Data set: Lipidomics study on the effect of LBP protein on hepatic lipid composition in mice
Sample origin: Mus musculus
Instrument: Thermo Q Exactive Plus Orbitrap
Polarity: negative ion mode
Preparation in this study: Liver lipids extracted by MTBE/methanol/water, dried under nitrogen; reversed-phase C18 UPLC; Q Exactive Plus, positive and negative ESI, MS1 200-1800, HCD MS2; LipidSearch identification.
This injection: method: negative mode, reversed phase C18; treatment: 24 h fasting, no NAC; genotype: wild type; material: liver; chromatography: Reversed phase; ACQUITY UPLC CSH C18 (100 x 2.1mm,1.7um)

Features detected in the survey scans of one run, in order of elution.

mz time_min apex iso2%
786.530 11.10 4.3e5 -
741.527 11.10 3.2e5 -
266.151 11.10 2.4e5 -
255.233 11.10 2.4e5 -
311.223 11.10 1.8e5 -
858.526 11.10 1.5e5 -
773.534 11.10 1.5e5 -
304.236 11.10 1.3e5 -
299.919 11.10 1.3e5 -
806.569 11.12 1.5e6 -
999.680 11.12 5.3e5 -
914.634 11.12 3.8e5 -
605.374 11.12 2.6e5 -
579.356 11.12 1.7e5 -
763.406 11.12 1.4e5 -
798.603 11.12 1.4e5 -
1210.885 11.14 4.0e5 -
855.597 11.14 4.0e5 -
1000.180 11.14 2.7e5 -
387.115 11.14 1.3e5 -
214.656 11.14 1.1e5 -
235.926 11.16 4.5e5 -
810.616 11.16 4.1e5 -
934.617 11.16 3.4e5 -
910.616 11.16 3.0e5 -
688.528 11.16 2.3e5 -
761.407 11.16 1.3e5 -
825.603 11.19 1.1e6 29
851.564 11.19 4.4e5 -
760.565 11.19 2.6e5 -
795.396 11.19 1.7e5 -
299.259 11.19 1.6e5 -
792.397 11.19 1.4e5 -
325.184 11.19 1.0e5 -
229.937 11.19 9.8e4 -
339.200 11.19 9.7e4 -
826.644 11.21 1.4e6 -
1211.751 11.21 8.7e5 -
816.613 11.21 5.1e5 -
880.529 11.21 3.5e5 -
